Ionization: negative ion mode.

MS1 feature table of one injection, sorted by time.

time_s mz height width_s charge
563 199.808 2.2e1 5 -
563 221.154 1.4e1 4 -
564 179.839 9.3e0 3 -
564 241.799 6.1e0 3 -
565 125.874 4.2e1 4 -
565 146.935 1.3e1 4 -
565 162.837 3.3e1 3 -
565 145.931 1.4e1 5 -
566 102.949 2.1e1 3 -
568 197.810 5.3e1 19 -
568 195.812 5.3e1 14 -
569 162.837 4.3e1 4 -
569 199.803 3.1e1 5 -
569 183.013 1.5e1 4 -
569 265.180 6.1e0 5 -
569 117.927 1.7e1 8 -
569 293.175 1.3e1 5 -
570 127.869 3.0e1 6 -
570 134.867 8.1e0 7 -
570 153.875 7.1e0 5 -
570 368.977 4.2e1 18 -
570 114.934 1.0e1 9 -
570 314.743 7.1e0 4 -
570 200.856 7.1e0 3 -
571 179.841 1.3e1 4 -
571 138.869 1.2e1 4 -
571 201.801 8.2e0 11 -
572 178.977 7.1e0 4 -
573 160.842 5.6e1 31 -
573 368.970 3.1e1 4 -
573 168.986 1.3e1 5 -
573 143.862 9.1e0 9 -
574 183.017 1.0e1 10 -
574 318.718 9.1e0 4 -
575 117.927 1.8e1 3 -
575 146.935 1.3e1 5 -
575 134.986 1.0e1 5 -
576 187.848 9.1e0 3 -
576 101.935 8.1e0 10 -
576 195.810 5.5e1 10 -
576 207.831 7.1e0 5 -
577 174.829 2.5e1 12 -
577 163.853 1.4e1 9 -
577 125.874 5.0e1 33 -
577 172.832 4.8e1 18 -
577 153.870 1.1e1 2 -
578 114.936 6.1e0 3 -
578 127.867 2.4e1 7 -
578 168.988 1.1e1 4 -
578 162.983 8.1e0 10 -
580 138.869 1.2e1 12 -
581 117.929 2.6e1 7 -
581 102.951 2.2e1 4 -
581 176.830 9.8e0 6 -
581 122.899 7.1e0 5 -
582 143.869 1.0e1 4 -
582 114.944 7.6e0 5 -
582 129.866 7.1e0 6 -
582 206.825 6.1e0 4 -
582 170.831 4.8e1 8 -
582 199.805 3.5e1 7 -
582 168.986 1.4e1 3 -
582 218.987 9.1e0 2 -
582 157.860 7.1e0 3 -
583 100.928 1.4e1 2 -
583 195.814 5.5e1 2 -
583 127.871 3.0e1 7 -
583 136.896 1.2e1 3 -
585 135.899 6.9e0 6 -
585 368.972 3.0e1 4 -
585 145.932 1.0e1 5 -
585 112.982 6.1e0 2 -
586 102.948 2.1e1 5 -
586 178.862 7.1e0 5 -
587 115.920 3.7e1 12 -
587 178.980 6.8e0 6 -
588 157.860 9.1e0 4 -
589 176.833 1.2e1 7 -
589 118.992 7.1e0 6 -
589 170.834 5.1e1 8 -
589 201.802 8.2e0 4 -
590 195.811 5.9e1 8 -
590 127.868 3.2e1 3 -
591 174.828 2.9e1 13 -
591 162.988 7.1e0 4 -
591 241.799 6.1e0 3 -
591 164.834 2.1e1 16 -
591 135.904 7.1e0 3 -
591 182.861 6.1e0 5 -
592 101.938 9.2e0 4 -
592 178.981 6.1e0 5 -
592 100.930 1.8e1 10 -
592 177.848 1.4e1 5 -
592 114.931 9.1e0 6 -
593 162.839 5.7e1 33 -
593 117.930 2.0e1 12 -
593 316.732 6.4e0 5 -
593 117.925 2.0e1 9 -
593 114.937 9.1e0 11 -
594 485.282 8.1e0 5 -
594 138.872 9.1e0 5 -
595 183.008 1.2e1 7 -
595 170.836 5.9e1 3 -
595 115.920 3.3e1 12 -
595 177.843 1.2e1 4 -
595 146.938 9.1e0 6 -
596 184.854 6.1e0 7 -
596 143.863 1.0e1 7 -
597 174.872 1.0e1 2 -
598 199.802 3.0e1 4 -
598 195.813 5.7e1 5 -
598 138.868 1.6e1 3 -
598 178.856 8.6e0 5 -
599 134.987 1.3e1 6 -
599 140.866 7.1e0 3 -
599 112.982 6.1e0 4 -
601 182.861 1.2e1 6 -
602 368.974 1.2e1 5 -
602 195.808 5.8e1 9 -
602 127.874 2.4e1 3 -
602 164.839 2.3e1 7 -
603 199.803 3.4e1 3 -
603 118.994 7.1e0 4 -
603 458.142 6.1e0 4 -
603 161.867 1.5e1 4 -
604 187.865 8.1e0 6 -
604 157.870 7.1e0 4 -
605 143.868 1.2e1 5 -
605 174.823 2.2e1 5 -
606 164.837 1.9e1 10 -
606 297.731 7.1e0 5 -
606 135.898 1.1e1 8 -
607 162.839 6.4e1 41 -
607 136.872 1.7e1 12 -
607 179.847 1.3e1 2 -
608 170.832 6.3e1 14 -
608 165.868 6.1e0 6 -
608 103.920 1.2e1 5 -
608 138.870 1.1e1 9 -
609 174.829 2.7e1 19 -
609 100.931 2.1e1 15 -
609 405.268 1.1e1 5 -
609 162.981 9.6e0 11 -
610 339.196 1.1e1 6 -
610 157.863 1.0e1 5 -
610 129.870 7.6e0 10 -
611 138.876 1.3e1 3 -
611 135.901 1.2e1 5 -
611 114.934 8.7e0 5 -
611 180.865 7.2e0 7 -
612 195.810 5.4e1 11 -
612 162.840 5.4e1 9 -
612 199.806 4.5e1 10 -
612 125.872 5.8e1 7 -
613 117.927 2.5e1 4 -
613 190.929 6.1e0 3 -
613 206.824 8.1e0 6 -
614 138.872 1.2e1 7 -
614 207.834 6.9e0 7 -
614 101.935 6.4e0 3 -
615 127.871 3.1e1 25 -
615 112.988 6.3e0 7 -
615 125.875 4.2e1 5 -
615 134.982 9.1e0 4 -
616 136.900 9.3e0 4 -
617 170.835 6.8e1 8 -
617 134.887 3.1e1 7 -
618 170.831 6.1e1 7 -
618 114.929 7.9e0 5 -
619 172.832 5.5e1 48 -
619 113.927 6.1e0 4 -
619 102.948 2.2e1 17 -
619 161.869 1.1e1 4 -
619 206.977 8.9e0 11 -
620 160.842 6.9e1 59 -
621 206.830 8.8e0 7 -
621 162.842 5.3e1 4 -
621 125.873 3.8e1 3 -
621 122.891 1.0e1 5 -
622 143.870 1.6e1 4 -
622 159.866 1.3e1 10 -
623 138.872 1.4e1 8 -
624 101.933 6.2e0 2 -
625 164.839 2.3e1 8 -
625 157.863 9.1e0 12 -
625 178.978 6.1e0 3 -
626 134.893 2.6e1 6 -
626 174.826 2.4e1 10 -
626 136.876 2.1e1 5 -
626 162.981 1.2e1 9 -
626 180.862 9.3e0 5 -
626 206.972 1.1e1 6 -
627 146.939 1.3e1 12 -
627 100.934 1.8e1 9 -
627 126.882 9.1e0 7 -
628 125.875 4.3e1 7 -
628 176.832 1.2e1 6 -
628 249.153 1.0e1 5 -
628 171.833 8.1e0 5 -
628 178.982 6.1e0 4 -
628 127.874 2.6e1 5 -
628 117.927 2.2e1 14 -
628 135.901 9.1e0 6 -
629 170.834 6.9e1 10 -
629 195.812 6.7e1 18 -
629 418.977 1.5e1 5 -
629 141.869 1.4e1 9 -
629 138.866 9.1e0 6 -
629 151.880 1.1e1 4 -
630 199.804 3.8e1 12 -
630 129.873 6.1e0 8 -
630 103.924 9.8e0 6 -
630 150.911 6.1e0 4 -
631 125.871 4.4e1 4 -
631 134.987 8.1e0 3 -
631 140.866 6.1e0 4 -
632 137.007 3.3e1 9 -
632 249.148 9.1e0 6 -
632 485.290 9.1e0 3 -
632 137.010 3.8e1 9 -
632 183.010 1.2e1 3 -
633 164.834 2.3e1 14 -
633 151.871 7.2e0 4 -
633 161.860 1.6e1 9 -
633 114.932 1.4e1 4 -
633 208.832 1.0e1 4 -
634 172.830 4.6e1 6 -
635 201.800 1.1e1 3 -
635 183.015 1.4e1 7 -
635 146.940 1.2e1 3 -
636 103.918 8.2e0 6 -
636 170.834 6.4e1 7 -
636 122.894 7.1e0 6 -
637 125.874 4.6e1 8 -
637 164.840 2.3e1 8 -
637 159.869 1.2e1 3 -
637 143.866 1.1e1 4 -
637 127.872 3.0e1 25 -
640 162.979 1.0e1 6 -
640 140.873 9.1e0 4 -
640 322.756 6.1e0 5 -
640 129.870 6.1e0 4 -
641 137.008 3.9e1 47 -
641 170.835 6.0e1 8 -
641 207.831 1.0e1 6 -
642 162.842 5.0e1 4 -
642 135.899 1.1e1 6 -
642 195.810 6.5e1 18 -
642 141.867 1.4e1 7 -
643 153.874 7.1e0 5 -
644 151.874 1.0e1 4 -
645 117.927 2.2e1 3 -
646 160.843 6.5e1 5 -
646 201.801 1.0e1 3 -
646 134.984 8.1e0 6 -
647 174.827 2.4e1 12 -
647 161.858 1.6e1 5 -
647 102.948 1.6e1 4 -
648 134.892 2.9e1 4 -
649 177.839 8.1e0 3 -
649 145.929 7.3e0 4 -
650 125.875 4.0e1 14 -
651 195.810 6.1e1 3 -
651 163.857 1.1e1 3 -
651 177.839 8.1e0 3 -
651 418.964 1.6e1 5 -
652 201.804 1.1e1 4 -
652 138.874 8.1e0 5 -
654 134.880 3.7e1 5 -
654 118.992 8.1e0 8 -
654 316.729 1.0e1 3 -
655 199.805 4.5e1 23 -
655 174.828 2.9e1 10 -
655 161.869 1.1e1 5 -
656 102.945 1.9e1 6 -
656 103.916 9.4e0 8 -
656 145.926 7.1e0 3 -
657 136.876 2.4e1 3 -
657 179.840 1.0e1 5 -
657 157.865 9.1e0 9 -
658 177.843 1.1e1 4 -
658 162.986 7.8e0 4 -
658 138.867 1.5e1 3 -
658 122.893 6.8e0 6 -
659 168.836 4.6e1 20 -
659 102.949 1.8e1 5 -
659 208.825 1.1e1 3 -
660 162.982 1.0e1 5 -
660 205.834 7.1e0 4 -
660 178.870 7.1e0 5 -
661 117.929 2.4e1 11 -
661 265.151 2.0e1 3 -
661 141.871 1.8e1 6 -
662 160.844 6.9e1 15 -
662 179.840 9.7e0 4 -
662 162.839 6.5e1 35 -
662 118.932 8.8e0 4 -
663 115.920 4.4e1 71 -
665 164.835 2.6e1 19 -
665 405.269 1.1e1 3 -
666 129.867 8.1e0 2 -
667 125.873 4.3e1 15 -
667 199.804 4.3e1 17 -
668 127.871 2.7e1 6 -
668 162.988 8.1e0 6 -
668 320.730 6.1e0 3 -
668 160.842 6.8e1 37 -
668 141.868 1.8e1 12 -
668 176.836 1.4e1 5 -
668 118.993 1.0e1 6 -
668 135.896 7.2e0 4 -
669 159.868 1.2e1 4 -
669 318.735 1.1e1 4 -
669 114.931 1.3e1 4 -
669 157.860 9.1e0 4 -
669 178.863 8.4e0 7 -
670 100.935 1.7e1 4 -
670 153.877 6.6e0 5 -
671 151.875 9.1e0 4 -
672 112.986 8.5e0 10 -
672 118.899 7.1e0 3 -
672 178.870 9.1e0 3 -
673 158.849 1.1e1 5 -
674 201.806 1.4e1 10 -
674 179.844 1.3e1 4 -
676 174.831 2.7e1 12 -
676 178.979 8.7e0 7 -
676 241.803 7.1e0 4 -
677 265.149 5.6e1 18 -
678 103.925 1.0e1 5 -
678 129.869 7.1e0 6 -
678 199.809 3.7e1 9 -
678 100.934 2.1e1 3 -
678 187.852 7.1e0 5 -
679 125.877 4.0e1 7 -
679 143.862 1.1e1 3 -
680 134.874 1.7e1 6 -
680 316.742 1.1e1 4 -
680 207.824 6.1e0 7 -
680 115.922 4.0e1 12 -
680 339.194 1.0e1 6 -
681 141.867 2.0e1 4 -
681 206.975 1.1e1 7 -
683 168.837 5.3e1 21 -
683 326.752 1.1e1 3 -
683 180.862 1.0e1 3 -
683 125.876 3.7e1 8 -
683 102.947 1.5e1 9 -
683 145.935 7.6e0 4 -
683 295.743 6.1e0 4 -
684 161.865 1.6e1 3 -
684 297.159 1.0e1 4 -
684 134.896 1.9e1 7 -
684 316.734 1.1e1 5 -
684 112.985 1.0e1 11 -
685 176.840 1.4e1 3 -
685 135.899 1.3e1 5 -
685 179.844 1.2e1 6 -
685 126.880 7.1e0 8 -
686 100.929 2.2e1 9 -
686 485.284 1.9e1 9 -
686 177.846 9.1e0 3 -
686 102.914 8.1e0 6 -
686 101.933 6.4e0 5 -
688 161.871 1.1e1 6 -
688 164.838 2.6e1 10 -
688 201.801 1.4e1 6 -
688 157.868 8.5e0 4 -
689 114.938 9.4e0 5 -
689 117.923 9.3e0 3 -
690 183.015 1.0e1 9 -
690 174.834 3.6e1 4 -
691 127.869 2.9e1 3 -
692 172.831 7.0e1 71 -
692 136.875 2.8e1 8 -
692 102.951 1.3e1 6 -
692 103.922 7.1e0 3 -
692 201.805 1.3e1 4 -
692 118.994 7.1e0 18 -
693 162.840 6.6e1 12 -
693 162.838 5.5e1 11 -
693 168.836 4.9e1 5 -
693 277.147 1.4e1 3 -
694 125.875 3.6e1 16 -
694 178.864 9.1e0 8 -
694 127.873 2.2e1 3 -
694 138.878 1.6e1 5 -
694 183.015 9.6e0 2 -
695 265.146 6.4e1 4 -
695 199.806 4.6e1 27 -
695 100.931 2.2e1 4 -
695 117.928 2.0e1 8 -
696 168.840 5.2e1 10 -
696 140.872 6.3e0 7 -
697 117.925 2.1e1 6 -
697 145.932 1.0e1 5 -
697 241.795 6.1e0 7 -
698 159.869 1.7e1 4 -
698 143.868 9.1e0 3 -
698 162.840 5.2e1 8 -
